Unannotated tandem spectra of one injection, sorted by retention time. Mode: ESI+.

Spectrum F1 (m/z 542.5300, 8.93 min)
m/z: 524.230 526.251 525.212 523.258 293.093 507.258 522.369 508.220 323.065 499.239 514.218 482.269 498.259 373.114 496.221 462.166 497.188 500.245 463.202 506.296 434.048 483.209 374.166 271.168 253.161 345.097 512.253 420.214 292.147 481.262 402.131 319.212 478.200 396.202 322.202 392.160
abundance: 100.0 97.3 84.0 61.0 34.1 28.2 19.4 19.3 17.2 15.8 14.7 14.5 14.3 13.8 13.7 13.3 13.2 12.9 12.8 11.2 10.6 10.4 10.3 10.3 10.1 9.6 9.3 8.9 8.7 8.6 8.4 8.0 8.0 8.0 7.8 7.8

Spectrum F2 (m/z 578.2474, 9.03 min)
m/z: 560.241 544.218 561.135 526.167 253.152 527.123 559.128 508.214 542.243 525.171 500.237 243.112 524.264 545.268 481.236 533.118 490.194 543.176 526.354 562.206 235.152 509.344 510.215 509.087 287.165 466.173 485.191 527.289 345.147 401.171 436.214 338.171 484.290 421.180 512.293 269.167
abundance: 100.0 81.7 43.3 37.5 35.9 33.6 24.7 23.5 22.8 17.6 17.0 16.8 16.0 15.4 14.6 13.9 13.5 13.1 13.0 12.8 12.4 12.1 11.1 10.4 10.4 10.2 9.9 9.8 9.8 9.8 9.7 9.4 9.1 9.1 9.1 9.1

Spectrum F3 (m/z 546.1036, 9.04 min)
m/z: 528.289 529.283 527.239 526.252 384.337 422.346 466.322 448.428 508.244 501.189 510.224 500.236 499.285 509.214 537.737 512.105 516.341 511.292 402.241 530.174 309.194 423.296 293.122 340.148 498.258
abundance: 100.0 33.5 26.4 24.8 15.6 7.9 7.3 5.4 4.7 4.1 3.9 3.3 3.3 3.0 2.5 2.5 2.5 2.5 2.4 2.4 2.2 2.2 2.1 2.1 2.0

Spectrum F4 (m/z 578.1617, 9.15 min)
m/z: 560.221 558.160 561.256 559.164 540.208 544.252 526.233 542.212 527.242 541.178 497.193 543.153 517.187 516.299 530.266 446.137 546.174 509.253 534.090 524.191 532.134 499.226 542.390 500.242 515.193 533.152 465.216 392.268 518.280 380.257 479.213 407.243 434.163 547.223 307.170 436.096
abundance: 100.0 84.7 50.3 48.6 22.6 21.7 20.8 20.3 17.5 13.0 10.4 9.9 9.4 8.6 8.0 7.6 7.3 6.9 6.8 6.5 6.5 6.4 6.3 6.0 6.0 5.9 5.9 5.8 5.7 5.5 5.5 5.3 5.3 5.3 5.3 5.3

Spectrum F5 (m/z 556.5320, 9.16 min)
m/z: 540.213 528.159 538.107 539.111 537.295 510.175 512.176 529.148 176.992 432.190 293.131 495.081 511.152 521.164 317.054 452.290 422.180 520.277 345.328 247.022 494.190 475.167 334.102 522.233 469.209 526.619 205.084 496.263 244.087 186.935 522.009 430.165 425.220 271.080 546.179 349.120
abundance: 100.0 86.1 57.9 41.6 33.1 21.9 19.4 17.1 16.8 16.1 15.6 14.9 14.1 12.5 10.7 10.3 10.3 9.6 9.2 9.1 9.1 9.1 8.7 8.6 8.4 8.3 8.2 8.2 8.1 7.9 7.8 7.7 7.7 7.7 7.7 7.3

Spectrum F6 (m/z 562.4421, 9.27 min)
m/z: 544.194 526.180 509.224 527.211 545.190 446.201 508.231 510.224 528.226 447.238 293.193 460.228 420.210 481.174 546.138 373.212 491.195 465.235 483.214 375.244 458.178 403.191 374.170 482.273 441.186 544.811 543.258 227.200 442.101 511.308 514.225 367.104 402.202 457.188 392.259 432.131
abundance: 100.0 90.1 75.0 56.6 45.1 41.5 20.9 19.2 16.2 15.1 13.4 13.0 12.3 10.1 9.9 7.7 7.4 6.8 6.4 6.2 5.9 5.4 5.0 4.7 4.5 4.4 4.2 3.9 3.8 3.7 3.7 3.5 3.5 3.4 3.3 3.2

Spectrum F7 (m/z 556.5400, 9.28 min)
m/z: 289.153 538.166 539.192 540.198 537.158 528.202 442.251 290.082 291.092 541.141 522.264 329.076 441.207 494.108 510.212 492.178 513.209 376.158 511.251 233.097 512.290 279.300 493.156 432.274 350.130 520.013 318.904 512.076 436.169 510.412 249.056 496.111 536.768 303.094 327.022 457.069
abundance: 100.0 43.6 34.0 32.6 19.5 11.1 11.0 9.6 8.4 7.6 7.4 6.5 6.2 5.9 5.7 5.6 5.5 5.0 4.9 4.7 4.2 4.1 4.1 4.1 3.9 3.9 3.8 3.8 3.7 3.5 3.4 3.2 3.1 3.1 3.0 3.0

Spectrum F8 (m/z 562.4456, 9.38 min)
m/z: 544.191 526.204 545.159 543.192 527.203 509.195 446.219 510.163 508.191 546.108 374.298 528.191 447.184 491.183 293.143 515.302 438.220 546.279 448.285 483.266 421.173 460.230 420.237 321.114 435.211 403.074 311.113 419.168 253.165 441.151 465.202 285.301 393.198 499.263 335.183 516.306
abundance: 100.0 58.8 51.6 42.7 39.4 26.5 22.7 18.7 18.0 13.5 13.3 10.0 9.7 8.4 6.5 6.2 5.6 5.6 5.0 5.0 4.9 4.7 4.5 4.4 4.4 4.2 4.1 4.1 4.0 4.0 4.0 3.9 3.9 3.8 3.8 3.7

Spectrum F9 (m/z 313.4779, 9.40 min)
m/z: 267.165 295.156 227.181 228.179 253.163 296.258 268.182 257.113 211.150 197.104 231.106 187.137 243.139 171.095 225.124 159.145 277.151 213.145 185.107 217.119 173.105 226.135 239.073 175.145 271.106 107.099 189.141 201.210 183.060 241.184 205.152 254.280 203.058 153.121 199.202 168.997
abundance: 100.0 70.2 57.8 33.4 29.9 29.1 24.0 23.9 23.7 18.6 17.9 17.3 14.9 13.8 13.1 12.8 12.3 11.1 10.7 9.8 9.5 6.6 6.4 5.9 5.8 5.8 5.6 5.6 5.3 5.3 4.9 4.9 4.8 4.8 4.7 4.3

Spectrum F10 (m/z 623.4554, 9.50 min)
m/z: 423.178 551.146 569.173 495.198 477.270 604.190 369.173 424.147 605.094 606.164 570.228 552.114 607.206 370.127 425.130 571.245 478.210 441.177 351.052 347.084 584.109 279.072 335.053 594.250 575.553 373.118 273.213 545.298 272.960 621.480 442.022 327.222 420.461 547.148 406.194 524.261
abundance: 100.0 57.0 48.6 47.7 39.8 28.4 28.1 27.2 22.3 19.8 14.3 13.9 13.4 12.3 11.6 11.0 10.6 9.0 8.4 6.7 6.7 6.6 5.8 5.5 5.4 5.2 5.1 4.8 4.5 4.2 4.2 4.2 4.1 3.9 3.8 3.8

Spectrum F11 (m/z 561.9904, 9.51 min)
m/z: 544.184 545.177 542.241 543.210 526.247 524.230 546.210 527.229 525.235 374.276 530.143 543.743 255.173 509.112 528.161 436.161 512.163 339.219 516.267 472.189 514.139 227.213 497.179 474.118 419.225 496.249 515.165 500.326 297.258 341.190 513.292 499.250 477.199 410.141 251.102 293.228
abundance: 100.0 64.3 57.4 26.2 23.1 13.1 11.9 10.8 8.2 7.1 5.7 5.0 4.9 4.7 4.6 4.3 3.9 3.4 3.4 3.3 3.3 3.3 3.3 3.3 3.2 3.1 3.1 3.1 2.9 2.6 2.6 2.6 2.6 2.5 2.5 2.4

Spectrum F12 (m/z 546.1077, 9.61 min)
m/z: 526.257 511.213 529.201 528.211 527.186 510.237 483.244 530.153 512.212 509.222 508.204 429.188 499.181 484.248 321.214 295.160 279.236 392.227 394.303 481.194 375.174 362.155 405.177 255.111 373.226 408.217 351.121 348.308 319.197 492.312 275.148 501.273 443.219 285.201 513.149 500.258
abundance: 100.0 86.8 69.8 67.1 48.9 31.2 24.1 23.7 22.1 21.9 18.4 14.7 14.1 14.0 13.3 13.0 11.3 10.9 9.9 9.1 8.9 8.9 8.8 8.5 8.4 8.0 7.8 7.5 7.4 7.3 7.2 6.8 6.8 6.7 6.7 6.3

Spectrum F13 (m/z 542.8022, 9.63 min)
m/z: 526.221 524.250 508.174 527.172 525.236 373.164 391.259 293.222 498.240 496.135 375.239 400.270 507.146 463.151 418.168 291.183 480.231 280.154 420.232 242.145 345.207 284.112 392.232 255.216 465.224 487.167 321.213 408.202 301.178 433.228 482.221 323.038 522.982 499.096 279.247 416.226
abundance: 100.0 34.5 17.7 14.1 12.5 11.1 9.4 8.8 8.7 7.8 7.6 7.6 7.5 7.2 7.2 6.5 6.4 6.3 6.3 6.2 6.2 5.6 5.4 5.2 5.1 4.9 4.7 4.6 4.6 4.5 4.5 4.5 4.4 4.4 4.3 4.2

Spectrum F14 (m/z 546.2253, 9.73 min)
m/z: 526.251 529.224 528.265 527.225 530.237 511.227 514.254 510.255 508.259 393.318 509.215 420.207 295.219 422.218 512.254 490.213 516.156 500.273 517.274 487.144 229.163 485.195 319.219 488.227 483.208 282.232 501.261 253.156 421.169 481.242 311.136 515.255 496.177 275.143 370.202 525.721
abundance: 100.0 92.3 86.7 51.5 47.7 30.8 24.9 20.5 19.5 16.9 13.9 12.7 12.7 12.6 10.9 10.2 8.0 7.5 7.4 7.3 7.0 7.0 6.9 6.9 6.8 6.6 6.5 6.3 6.2 6.2 6.0 6.0 5.5 5.4 5.1 5.1

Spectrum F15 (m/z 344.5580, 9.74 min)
m/z: 120.150 300.292 301.269 103.141 121.093 241.058 282.310 298.254 333.126 326.235 329.210 268.296 208.116 284.147 140.084 285.147 118.089
abundance: 100.0 87.1 14.4 8.3 7.7 5.4 5.1 4.9 3.9 3.8 3.7 3.3 3.2 3.0 2.9 2.7 2.5

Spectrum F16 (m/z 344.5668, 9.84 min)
m/z: 300.304 120.141 244.958 301.340 325.139 326.142 327.220 282.711 297.105 282.295 299.320 163.044 333.669 289.022 269.195 333.021 166.834 328.149 252.897 218.959 164.959 230.023 226.116 268.272 118.092 163.960
abundance: 100.0 70.9 38.5 19.6 10.1 8.0 7.9 7.7 7.4 6.9 5.8 5.0 4.4 4.4 4.2 4.1 3.9 3.8 3.4 3.3 3.3 3.3 3.0 2.9 2.9 2.9

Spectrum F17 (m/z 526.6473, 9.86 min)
m/z: 508.249 510.266 482.312 507.292 509.183 335.178 511.292 490.241 483.214 199.100 483.518 432.195 420.173 312.321 393.287 279.202 233.107 491.251 321.249 498.242 375.230 464.275 418.191 336.206 293.252 265.136 484.271 422.205 465.250 492.262 227.197 254.157 319.267 472.297 280.159 480.176
abundance: 100.0 72.9 72.6 42.4 40.3 36.5 24.1 22.1 22.0 18.0 16.1 16.0 14.2 14.0 13.9 13.4 12.8 12.1 12.0 11.3 10.9 10.8 10.2 10.2 10.0 8.7 8.7 8.7 8.0 8.0 7.8 7.4 7.3 7.2 7.2 6.8

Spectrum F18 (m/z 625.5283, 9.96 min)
m/z: 375.144 513.226 243.101 271.131 287.136 514.172 553.240 391.114 419.249 608.299 259.112 213.094 199.115 331.211 606.291 393.225 359.231 609.166 343.069 215.072 273.099 347.208 554.036 377.159 515.219 607.263 346.995 353.116 616.084 589.064 185.045 376.116 184.021 349.086 554.272 214.039
abundance: 100.0 70.7 61.4 58.3 50.2 37.3 32.9 32.8 22.2 21.1 18.9 18.5 18.3 17.4 16.2 14.6 14.2 12.7 12.7 12.6 12.5 11.6 11.5 11.2 11.1 10.3 10.2 10.0 9.8 9.4 9.3 9.2 8.9 8.9 8.6 8.6

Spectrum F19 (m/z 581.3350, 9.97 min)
m/z: 469.241 331.148 564.234 562.166 509.192 243.074 271.117 470.149 563.140 199.153 375.161 347.148 287.109 315.153 510.167 183.084 565.198 332.122 546.229 545.224 333.111 215.058 471.186 563.337 562.294 303.097 291.100 244.084 449.346 213.086 258.932 376.207 169.940 544.448 493.212 185.182
abundance: 100.0 65.0 40.8 36.8 35.8 35.8 33.8 27.0 25.2 24.0 22.0 21.6 21.0 18.7 14.5 14.4 13.8 13.6 9.7 9.2 8.8 8.8 8.4 8.3 7.8 6.1 6.1 6.0 5.9 5.8 5.6 5.6 5.5 5.4 5.4 5.3

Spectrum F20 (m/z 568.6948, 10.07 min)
m/z: 394.282 412.290 550.382 395.293 328.274 551.381 376.277 413.250 312.210 265.268 430.205 532.275 377.281 533.333 552.361 329.275 294.111 282.323 310.299 174.114 549.353 300.181 532.521 301.259 300.367 270.083 155.999
abundance: 100.0 54.0 50.5 29.9 24.6 16.7 15.0 10.3 7.6 7.1 7.0 7.0 5.9 5.7 5.7 5.6 5.5 5.2 4.8 4.5 3.9 3.7 2.8 2.3 2.2 2.2 2.1

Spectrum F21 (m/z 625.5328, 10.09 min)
m/z: 578.168 608.248 513.225 606.336 375.263 607.176 579.110 368.186 581.226 271.120 580.211 609.173 343.110 419.146 376.229 287.066 567.325 602.190 607.360 523.188 469.092 522.248 601.563 569.192 369.165 391.161 608.436 377.256 183.049 514.245 617.577 491.125 553.157 347.175 303.073 594.376
abundance: 100.0 92.2 77.8 73.0 63.1 59.5 50.9 43.7 43.1 40.5 39.0 36.0 31.7 29.3 23.8 22.3 22.0 22.0 21.9 20.8 20.0 19.6 18.1 17.9 17.7 17.6 17.2 17.2 15.7 15.3 14.5 14.2 14.0 13.9 13.8 13.6

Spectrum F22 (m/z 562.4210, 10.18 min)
m/z: 545.167 544.213 526.232 509.210 527.228 546.156 510.201 528.211 481.300 439.203 497.170 514.285 403.204 511.228 499.214 543.242 229.131 547.174 491.278 508.268 498.267 393.292 239.133 492.279 518.215 385.224 544.737 480.312 515.219 233.047 375.266 496.322 438.261
abundance: 100.0 76.1 50.9 50.2 36.6 30.8 18.1 17.5 10.2 6.2 6.2 5.8 4.8 4.8 4.7 4.5 4.4 4.3 3.4 3.4 3.0 2.9 2.9 2.8 2.8 2.6 2.4 2.4 2.4 2.3 2.2 2.1 2.1

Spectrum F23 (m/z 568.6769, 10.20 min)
m/z: 550.327 394.263 510.195 412.271 551.273 482.351 552.299 421.247 488.168 323.218 549.383 527.287 464.236 553.189 328.247 312.146 492.241 229.191 505.253 395.248 404.220 532.331 294.219 430.361 376.243 394.465 265.267 295.086 188.090 300.287 301.155 315.117 335.172 281.277 273.097 468.147
abundance: 100.0 99.8 75.8 46.6 45.9 44.1 37.3 35.6 34.1 30.8 27.7 27.4 23.9 22.8 22.4 21.8 15.0 14.8 14.7 14.4 13.3 13.1 12.9 12.7 11.9 11.8 11.1 10.9 10.7 10.4 9.3 9.2 8.9 8.9 8.7 8.3

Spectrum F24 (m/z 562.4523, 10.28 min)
m/z: 544.297 545.296 526.259 527.247 509.235 546.195 514.370 543.248 542.271 510.206 388.262 528.235 406.293 543.870 508.231 403.207 499.275 255.133 322.295 497.199 293.226 526.741 515.423 453.144 491.227 281.199 304.266 498.212 364.157 467.228 500.306 515.143 375.260 404.210
abundance: 100.0 57.1 42.2 22.3 16.2 15.6 13.9 10.4 7.8 7.6 6.4 5.4 4.4 3.9 3.9 3.6 3.6 3.5 3.3 3.3 3.0 3.0 3.0 2.8 2.8 2.5 2.5 2.4 2.4 2.4 2.3 2.2 2.1 2.1

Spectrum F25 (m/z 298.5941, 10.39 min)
m/z: 280.121 180.112 279.154 121.053 205.116 271.022 263.241 282.303 181.034 141.022 119.052 199.834 253.021 227.114 251.207 209.048 270.085 249.865 237.853 281.863
abundance: 100.0 35.1 24.3 21.9 19.3 10.6 10.3 10.2 9.7 9.3 8.5 8.4 8.0 6.7 5.1 3.5 3.3 3.1 2.7 2.5

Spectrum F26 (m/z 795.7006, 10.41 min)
m/z: 777.279 778.331 663.233 645.272 646.282 528.270 268.059 664.226 508.235 776.362 422.248 779.327 793.348 420.228 511.283 775.402 402.307 510.251 529.212 540.171 759.322 665.273 496.287 775.108 321.209 760.214 423.247 758.436 559.167 757.427 369.092 749.358 352.149 761.349 507.302 465.277
abundance: 100.0 66.0 64.1 40.8 27.1 26.1 22.6 21.6 11.9 11.8 10.3 8.8 8.7 7.3 6.6 6.6 6.5 6.5 5.1 4.9 4.9 4.3 4.2 4.1 4.1 4.1 3.9 3.8 3.2 3.2 3.0 3.0 2.6 2.6 2.4 2.4

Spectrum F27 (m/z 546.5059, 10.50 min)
m/z: 529.215 530.195 511.224 255.188 483.276 528.333 510.272 531.214 512.214 499.239 465.241 493.215 295.272 467.331 492.181 363.222 485.215
abundance: 100.0 39.8 14.9 10.5 6.0 5.7 5.5 5.4 5.3 3.4 2.7 2.6 2.5 2.4 2.1 2.1 2.0

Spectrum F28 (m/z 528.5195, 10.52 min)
m/z: 510.207 255.155 511.217 498.239 335.210 482.292 512.256 254.084 404.270 256.148 499.211 500.256 492.273 229.240 483.250 422.244 485.253 493.299 470.248 336.150 361.146 467.302 300.113 282.101 253.123 376.236 383.040 213.226 456.222 416.206 392.220 227.119 468.183 455.304 237.125 273.157
abundance: 100.0 61.0 56.1 23.9 19.4 18.6 14.5 11.4 10.8 9.6 9.1 8.8 8.8 8.3 6.8 6.7 5.2 4.9 4.7 4.5 4.4 4.4 4.2 3.8 3.5 3.5 3.3 3.3 3.2 3.2 3.2 2.8 2.8 2.6 2.6 2.5

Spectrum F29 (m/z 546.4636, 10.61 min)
m/z: 529.218 530.194 255.151 511.205 510.241 512.249 528.202 527.198 492.260 483.275 493.220 467.242 485.228 499.205 256.177 229.273 465.203 484.327 405.213 531.202 361.203 494.199 482.285 283.068 406.232 257.177 501.296 404.244 359.193 379.258 437.272 333.226 362.165 380.232 237.129 377.194
abundance: 100.0 37.1 28.5 28.4 22.9 17.6 17.5 14.3 13.9 12.6 11.4 10.1 9.3 8.2 6.0 6.0 5.8 5.5 5.4 4.4 4.1 4.0 4.0 3.8 3.7 3.6 3.5 3.4 3.3 3.2 3.2 3.1 3.1 3.0 3.0 3.0

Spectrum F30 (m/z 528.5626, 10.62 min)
m/z: 510.207 511.204 482.259 335.226 255.146 512.307 254.068 498.223 499.213 483.209 229.118 500.233 256.125 404.175 484.287 467.213 295.201 485.229 363.146 336.147 171.129 300.083 273.196 492.301 422.205 361.193 294.253 187.199 470.227 468.283 257.112 509.132 457.164 471.188 486.240 239.144
abundance: 100.0 72.9 33.0 26.9 26.7 23.1 19.3 15.5 13.6 12.2 8.9 8.0 6.7 6.7 6.5 6.4 6.0 5.8 5.0 4.8 4.6 4.4 4.3 4.2 4.1 4.1 3.8 3.7 3.3 3.1 3.1 3.1 3.0 2.9 2.9 2.8

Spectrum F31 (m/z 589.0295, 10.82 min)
m/z: 570.228 571.260 520.168 572.142 573.257 521.202 569.207 528.252 229.029 342.917 569.463 343.176 440.274 572.258 292.258 529.251 527.261 337.180 541.259 511.206 566.023 556.298 457.166 542.122 509.242 558.326 421.221 543.275 319.170 526.265 454.296 466.291 420.175 544.211 546.347 429.071
abundance: 100.0 57.1 24.2 17.3 12.2 11.0 7.1 6.7 6.1 5.2 4.9 4.8 4.7 3.9 3.7 3.7 3.5 3.5 3.5 2.8 2.7 2.7 2.5 2.5 2.5 2.4 2.4 2.4 2.4 2.4 2.4 2.3 2.3 2.2 2.2 2.1

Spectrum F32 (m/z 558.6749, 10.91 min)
m/z: 540.204 295.205 541.224 377.122 452.145 542.173 432.231 522.188 431.161 430.114 309.224 526.166 199.146 296.205 453.105 378.137 361.139 407.245 523.212 528.192 338.180 524.087 277.232 496.261 406.202 434.142 498.144 227.136 298.076 389.184 448.175 436.145 239.184 433.242 235.180 416.192
abundance: 100.0 64.4 53.0 36.3 34.2 26.1 25.0 18.5 15.8 14.6 13.9 13.8 12.0 12.0 11.9 11.8 11.8 10.6 10.5 9.7 9.4 9.3 9.1 8.4 8.3 7.6 7.6 7.6 7.5 7.3 7.3 7.3 7.2 7.2 7.2 6.5

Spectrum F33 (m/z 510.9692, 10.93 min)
m/z: 495.277 493.235 482.256 492.202 377.327 361.233 255.098 311.239 494.244 229.199 404.237 465.237 362.143 484.241 483.216 273.149 386.305 363.083 256.052 388.165 483.415 216.130 387.225 188.096 378.243 227.173 282.066 240.123 199.117 327.022 468.299 491.219 254.127 321.265 466.205 444.092
abundance: 100.0 88.2 79.9 75.4 73.5 70.8 68.4 60.2 44.6 29.8 26.1 24.9 24.8 24.4 21.0 20.5 20.4 18.2 17.4 15.6 15.6 14.7 14.2 13.9 13.5 13.4 13.0 12.9 12.5 12.4 12.1 11.5 11.2 10.4 10.1 10.0

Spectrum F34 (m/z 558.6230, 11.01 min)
m/z: 540.195 541.295 526.198 539.307 542.230 295.168 452.168 377.214 528.210 498.271 497.200 527.268 430.168 522.222 381.179 309.130 524.329 426.177 436.118 442.188 514.276 323.289 407.153 409.145 512.104 530.179 513.242 432.137 284.203 372.193 540.788 550.102 267.119 379.119 453.172 516.246
abundance: 100.0 59.7 32.9 31.9 28.5 24.5 15.3 12.9 11.4 11.2 10.5 10.1 9.8 8.6 8.5 7.6 7.5 7.3 7.2 7.0 6.9 6.8 6.7 6.7 6.5 6.4 6.4 6.2 6.0 5.8 5.7 5.5 5.5 5.5 5.4 5.4

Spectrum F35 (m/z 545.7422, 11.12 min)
m/z: 526.237 527.226 528.202 529.221 508.263 509.225 499.225 510.279 511.237 422.142 498.236 481.274 500.298 482.261 438.148 483.252 255.141 420.154 403.230 501.211 480.237 335.331 484.251 422.309 423.222 387.190 516.348 465.199 491.228 375.187 478.114 227.132 281.240 347.280 418.208 457.234
abundance: 100.0 51.8 45.2 23.7 17.8 16.9 13.8 12.4 10.0 9.7 8.4 7.4 7.3 7.3 7.3 6.5 6.3 5.7 5.4 5.2 5.1 4.8 4.6 3.4 3.4 3.2 2.9 2.8 2.7 2.7 2.6 2.4 2.3 2.3 2.3 2.3

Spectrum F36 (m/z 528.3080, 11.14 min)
m/z: 510.339 511.295 512.251 509.256 499.334 483.282 273.123 255.056 421.247 482.323 272.067 379.210 335.251 513.254 363.195 484.317 491.263 334.194 500.263 361.280 254.169 493.166 422.118 336.220 377.270 279.178 307.211 293.179 229.198 348.115 256.200 444.141 403.100 457.199 498.210 467.355
abundance: 100.0 59.3 32.0 31.1 13.0 12.0 11.5 8.8 7.1 6.9 5.5 5.3 5.2 5.2 4.9 4.8 4.7 4.6 4.3 3.8 3.7 3.5 3.5 3.3 3.3 3.2 3.1 3.1 3.1 3.0 2.8 2.8 2.8 2.7 2.7 2.7

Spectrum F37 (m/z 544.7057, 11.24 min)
m/z: 526.217 527.223 442.215 528.204 443.251 332.177 510.286 255.199 508.253 509.251 478.230 525.262 460.213 295.153 420.223 511.233 323.243 444.165 404.220
abundance: 100.0 35.2 29.0 16.0 9.8 6.0 5.2 4.8 4.5 4.4 3.9 3.8 2.7 2.7 2.4 2.3 2.1 2.1 2.1

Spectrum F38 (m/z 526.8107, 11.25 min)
m/z: 510.238 509.272 508.192 482.222 511.244 498.230 483.250 335.140 420.197 293.184 442.218 422.215 229.189 418.159 255.147 402.231 298.134 392.147 254.094 419.218 321.238 507.268 421.192 253.181 484.232 499.248 216.014 346.143 185.113 471.200 467.298 361.165 376.270 491.272 239.108 393.203
abundance: 100.0 64.1 58.5 30.2 28.5 22.9 18.8 15.9 15.4 12.5 11.5 11.0 10.8 10.7 9.7 9.5 9.4 8.7 7.8 7.5 7.5 7.4 7.2 6.7 6.6 6.3 6.3 6.0 6.0 5.9 5.8 5.8 5.7 5.6 5.6 5.6

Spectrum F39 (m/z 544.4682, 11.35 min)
m/z: 526.241 527.217 528.212 508.202 442.245 509.186 255.155 525.226 443.203 335.219 499.218 483.192 510.264 529.154 498.247 500.196 478.192 481.224 420.197 281.227 482.314 256.208 484.294 402.187 325.225 526.834 293.282 501.184 239.128 422.119 511.223 279.181 346.228 319.151 307.085 396.208
abundance: 100.0 56.1 28.0 19.3 17.7 14.6 13.5 13.5 12.6 11.8 8.3 8.1 7.7 6.3 6.2 5.5 5.0 4.9 4.7 4.6 4.5 4.5 4.3 4.2 4.0 3.9 3.6 3.6 3.4 3.4 3.3 3.2 3.2 3.1 3.1 3.0

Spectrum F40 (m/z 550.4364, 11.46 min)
m/z: 213.977 522.212 532.267 504.230 533.331 442.188 534.154 523.196 443.092 167.022 405.207 268.102 359.233 491.328 281.089 464.556 505.053 480.137 236.076 422.335 345.239 374.175 528.684 524.265 443.496 503.179 450.190 531.261 354.897 508.088 431.994 451.303 374.303 297.245 464.212 206.053
abundance: 100.0 79.8 64.8 63.0 38.3 31.0 18.1 17.2 17.2 16.6 14.8 14.1 12.8 10.9 10.5 9.9 9.0 8.7 8.6 8.4 8.3 8.2 7.5 7.2 6.9 6.9 6.9 6.8 6.7 6.7 6.4 6.3 6.2 6.2 6.0 5.9

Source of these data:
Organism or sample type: Fungi
Instrument: amaZon X
Preparation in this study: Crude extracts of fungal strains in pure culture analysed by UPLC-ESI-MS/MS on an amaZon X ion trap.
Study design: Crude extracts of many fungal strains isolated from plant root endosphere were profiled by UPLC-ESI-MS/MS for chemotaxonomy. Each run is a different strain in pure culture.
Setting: root endosphere isolate
Material: crude extract of pure fungal culture
Method: UPLC-ESI-MS/MS, amaZon X
Project: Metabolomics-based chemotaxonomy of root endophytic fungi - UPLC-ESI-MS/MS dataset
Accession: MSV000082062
